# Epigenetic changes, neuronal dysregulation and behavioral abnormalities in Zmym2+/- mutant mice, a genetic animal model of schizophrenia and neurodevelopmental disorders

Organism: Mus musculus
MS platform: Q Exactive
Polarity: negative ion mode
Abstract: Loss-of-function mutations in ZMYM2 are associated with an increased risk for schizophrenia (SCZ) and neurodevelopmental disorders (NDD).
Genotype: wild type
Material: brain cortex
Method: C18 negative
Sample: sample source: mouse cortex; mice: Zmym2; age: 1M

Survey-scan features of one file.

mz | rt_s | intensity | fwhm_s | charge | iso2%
146.011 | 948 | 4.2e6 | 11 | - | -
158.939 | 948 | 3.1e6 | 2 | - | -
110.007 | 948 | 2.8e6 | 5 | - | -
133.999 | 948 | 2.6e6 | 56 | - | -
265.147 | 950 | 6.3e7 | 10 | 1 | 4
136.891 | 950 | 5.9e6 | 4 | - | -
158.939 | 951 | 3.3e6 | 2 | - | -
212.075 | 951 | 2.4e6 | 1 | - | -
106.041 | 951 | 2.7e6 | 1 | - | -
135.895 | 951 | 2.6e6 | 4 | - | -
135.895 | 953 | 3.5e6 | 2 | - | -
136.892 | 954 | 1.1e7 | 4 | - | -
106.041 | 954 | 2.7e6 | 1 | - | -
109.004 | 955 | 8.3e7 | 28 | - | -
151.014 | 955 | 1.6e7 | 5 | 1 | 1
122.976 | 955 | 1.4e7 | 45 | - | -
158.939 | 955 | 7.5e6 | 4 | - | -
150.991 | 955 | 3.8e6 | 14 | - | -
133.999 | 955 | 3.5e6 | 3 | - | -
117.929 | 955 | 3.2e6 | 1 | - | -
161.913 | 955 | 2.9e6 | 7 | - | -
149.989 | 955 | 2.3e6 | 3 | - | -
135.895 | 955 | 4.9e6 | 2 | - | -
90.010 | 956 | 2.7e6 | 1 | - | -
136.892 | 956 | 1.5e7 | 2 | - | -
149.988 | 957 | 2.5e6 | 7 | - | -
161.913 | 957 | 3.6e6 | 2 | - | -
133.999 | 957 | 3.1e6 | 3 | - | -
106.041 | 958 | 1.2e7 | 1 | - | -
107.036 | 958 | 2.8e6 | 3 | - | -
212.075 | 958 | 2.5e6 | 1 | - | -
134.895 | 958 | 6.6e7 | 5 | - | -
136.892 | 959 | 2.8e7 | 3 | - | -
137.892 | 959 | 3.0e6 | 3 | - | -
149.994 | 959 | 3.7e8 | 39 | 1 | -
248.973 | 959 | 3.0e7 | 39 | 1 | -
121.999 | 959 | 2.3e7 | 29 | - | -
106.005 | 959 | 1.8e7 | 39 | 1 | -
135.894 | 959 | 9.5e6 | 3 | - | -
146.011 | 959 | 7.6e6 | 10 | - | -
110.007 | 959 | 3.4e6 | 18 | - | -
115.921 | 959 | 2.8e6 | 3 | - | -
151.014 | 959 | 1.5e7 | 19 | - | -
117.929 | 959 | 4.6e6 | 5 | - | -
150.991 | 959 | 3.8e6 | 3 | - | -
132.900 | 960 | 4.4e6 | 6 | - | -
212.075 | 960 | 3.1e6 | 2 | - | -
137.892 | 960 | 3.3e6 | 2 | - | -
106.041 | 961 | 9.2e6 | 1 | - | -
114.934 | 962 | 2.6e6 | 6 | - | -
146.011 | 963 | 8.0e6 | 4 | - | -
117.929 | 963 | 6.7e6 | 2 | - | -
137.892 | 963 | 3.7e6 | 2 | - | -
150.991 | 963 | 3.6e6 | 5 | - | -
115.921 | 963 | 4.1e6 | 2 | - | -
117.929 | 964 | 7.0e6 | 1 | - | -
137.892 | 964 | 3.6e6 | 2 | - | -
136.892 | 964 | 4.0e7 | 6 | - | -
106.041 | 965 | 2.5e7 | 1 | - | -
212.075 | 965 | 4.4e6 | 1 | - | -
149.988 | 965 | 3.1e6 | 9 | - | -
297.152 | 965 | 3.1e7 | 10 | 1 | 4
146.011 | 965 | 7.2e6 | 11 | 1 | -
115.921 | 965 | 5.4e6 | 3 | 1 | -
176.950 | 965 | 2.8e6 | 33 | - | -
150.997 | 966 | 2.1e7 | 5 | 1 | -
122.976 | 966 | 1.1e7 | 3 | - | -
117.929 | 966 | 1.1e7 | 3 | - | -
114.934 | 966 | 5.0e6 | 4 | - | -
137.892 | 966 | 4.9e6 | 1 | - | -
150.991 | 966 | 4.1e6 | 12 | 1 | -
134.000 | 966 | 3.3e6 | 26 | - | -
212.075 | 966 | 3.9e6 | 1 | - | -
137.892 | 967 | 5.2e6 | 3 | - | -
106.041 | 967 | 3.3e6 | 1 | - | -
106.041 | 968 | 3.6e6 | 1 | - | -
137.892 | 970 | 6.0e6 | 3 | - | -
180.981 | 970 | 4.7e6 | 11 | - | -
149.989 | 970 | 2.4e6 | 1 | - | -
212.075 | 971 | 3.5e6 | 1 | - | -
106.041 | 971 | 1.3e7 | 1 | - | -
118.927 | 972 | 2.9e6 | 6 | - | -
134.895 | 973 | 2.0e8 | 47 | - | -
136.891 | 973 | 7.1e7 | 43 | - | -
158.939 | 973 | 4.3e7 | 21 | - | -
135.894 | 973 | 2.2e7 | 47 | 1 | -
122.976 | 973 | 1.0e7 | 9 | - | -
132.900 | 973 | 9.2e6 | 12 | - | -
161.913 | 973 | 9.1e6 | 21 | - | -
115.921 | 973 | 7.9e6 | 16 | 1 | -
114.934 | 973 | 7.5e6 | 10 | - | -
178.965 | 973 | 7.2e6 | 23 | 1 | 5
279.163 | 973 | 5.4e6 | 11 | - | -
159.939 | 973 | 4.7e6 | 21 | 1 | -
100.933 | 973 | 4.2e6 | 19 | - | -
249.919 | 973 | 4.1e6 | 16 | - | -
110.007 | 973 | 2.9e6 | 12 | - | -
156.944 | 973 | 2.5e6 | 15 | - | -
99.926 | 973 | 2.2e6 | 2 | - | -
212.075 | 974 | 5.1e6 | 1 | - | -
118.927 | 976 | 2.7e6 | 3 | - | -
132.900 | 977 | 9.0e6 | 4 | - | -
146.011 | 977 | 4.5e6 | 6 | - | -
137.892 | 978 | 6.8e6 | 12 | - | -
311.168 | 978 | 8.6e7 | 16 | 1 | 4
116.928 | 978 | 1.7e8 | 24 | - | -
117.929 | 978 | 1.9e7 | 23 | 1 | -
114.934 | 978 | 9.2e6 | 7 | - | -
132.900 | 978 | 9.2e6 | 14 | - | -
293.179 | 978 | 5.8e6 | 23 | - | -
118.927 | 978 | 4.1e6 | 2 | - | -
150.991 | 978 | 3.2e6 | 5 | - | -
216.853 | 979 | 2.9e6 | 16 | - | -
106.041 | 980 | 5.9e6 | 1 | - | -
122.976 | 980 | 5.3e6 | 5 | - | -
146.011 | 980 | 3.6e6 | 2 | - | -
212.075 | 981 | 5.0e6 | 1 | - | -
325.184 | 983 | 4.7e7 | 17 | 1 | 4
137.892 | 983 | 4.2e6 | 2 | - | -
106.041 | 984 | 4.0e6 | 1 | - | -
212.075 | 984 | 3.3e6 | 1 | - | -
122.976 | 984 | 3.9e6 | 4 | - | -
118.927 | 985 | 2.5e6 | 6 | - | -
212.075 | 986 | 3.4e6 | 1 | - | -
339.199 | 987 | 6.5e6 | 13 | - | -
137.892 | 987 | 5.0e6 | 2 | - | -
115.921 | 987 | 3.9e6 | 3 | - | -
212.075 | 988 | 7.2e6 | 1 | 1 | -
131.036 | 988 | 4.0e6 | 1 | - | -
134.000 | 988 | 2.6e6 | 3 | - | -
106.041 | 988 | 2.9e7 | 1 | - | -
151.014 | 988 | 8.5e6 | 4 | - | -
107.036 | 988 | 8.1e6 | 1 | - | -
145.052 | 988 | 2.5e6 | 1 | - | -
106.041 | 990 | 1.2e7 | 1 | - | -
150.991 | 990 | 2.3e6 | 2 | - | -
151.014 | 990 | 7.2e6 | 9 | - | -
212.075 | 991 | 4.6e6 | 2 | 1 | -
117.929 | 992 | 6.9e6 | 2 | - | -
121.999 | 993 | 1.4e7 | 32 | - | -
283.264 | 993 | 4.1e6 | 10 | 1 | 2
106.041 | 993 | 2.6e6 | 1 | - | -
132.900 | 995 | 7.3e6 | 5 | - | -
146.011 | 995 | 2.8e6 | 3 | - | -
117.929 | 996 | 5.8e6 | 11 | - | -
106.041 | 996 | 1.0e7 | 1 | 1 | -
137.892 | 999 | 5.6e6 | 27 | - | -
132.900 | 999 | 7.7e6 | 11 | - | -
212.075 | 1000 | 4.9e6 | 1 | 1 | 4
106.041 | 1001 | 1.7e7 | 1 | - | -
107.036 | 1001 | 2.5e6 | 1 | - | -
212.075 | 1002 | 4.9e6 | 1 | 1 | -
106.041 | 1004 | 3.4e6 | 1 | - | -
212.075 | 1006 | 6.2e6 | 2 | 1 | 4
106.041 | 1006 | 1.1e7 | 1 | 1 | -
107.036 | 1006 | 2.4e6 | 1 | - | -
132.900 | 1008 | 6.3e6 | 8 | - | -
212.075 | 1008 | 3.1e6 | 1 | - | -
106.041 | 1010 | 1.8e7 | 1 | 1 | -
107.036 | 1010 | 5.2e6 | 1 | - | -
212.075 | 1010 | 4.3e6 | 2 | 1 | -
131.036 | 1010 | 2.8e6 | 1 | - | -
106.041 | 1012 | 3.8e6 | 1 | - | -
212.075 | 1012 | 2.5e6 | 2 | 1 | -
109.004 | 1013 | 2.8e7 | 16 | - | -
117.929 | 1013 | 4.2e6 | 5 | - | -
212.075 | 1014 | 5.0e6 | 1 | 1 | -
107.036 | 1014 | 4.3e6 | 1 | - | -
131.036 | 1014 | 2.5e6 | 2 | - | -
117.929 | 1015 | 4.1e6 | 2 | - | -
117.929 | 1016 | 2.4e6 | 1 | - | -
106.041 | 1017 | 4.8e6 | 1 | - | -
150.997 | 1018 | 7.3e6 | 6 | - | -
132.900 | 1018 | 4.2e6 | 14 | - | -
117.929 | 1018 | 3.2e6 | 2 | - | -
212.075 | 1020 | 5.4e6 | 1 | 1 | 4
106.041 | 1020 | 3.4e6 | 2 | - | -
106.041 | 1022 | 7.0e6 | 2 | 1 | -
134.895 | 1022 | 7.0e7 | 12 | - | -
151.014 | 1022 | 4.2e6 | 9 | - | -
117.929 | 1022 | 2.4e6 | 2 | - | -
106.041 | 1031 | 1.3e7 | 1 | 1 | -
107.036 | 1031 | 2.3e6 | 1 | - | -
212.075 | 1032 | 4.1e6 | 5 | 1 | 5
106.041 | 1036 | 9.5e6 | 1 | 1 | -
106.041 | 1038 | 5.9e6 | 1 | 1 | -
212.075 | 1039 | 3.7e6 | 4 | 1 | -
109.004 | 1039 | 2.4e7 | 9 | 1 | -
121.999 | 1039 | 1.2e7 | 28 | - | -
150.997 | 1039 | 8.6e6 | 20 | - | -
158.939 | 1039 | 6.3e6 | 11 | - | -
135.894 | 1039 | 5.7e6 | 6 | 1 | 30
151.014 | 1039 | 4.6e6 | 7 | - | -
134.000 | 1039 | 2.8e6 | 5 | 1 | -
132.900 | 1039 | 2.6e6 | 9 | - | -
106.041 | 1040 | 5.8e6 | 2 | - | -
135.894 | 1041 | 4.4e6 | 11 | - | -
106.041 | 1044 | 7.0e6 | 1 | 1 | -
212.075 | 1044 | 4.9e6 | 2 | 1 | 4
106.041 | 1046 | 2.6e6 | 1 | - | -
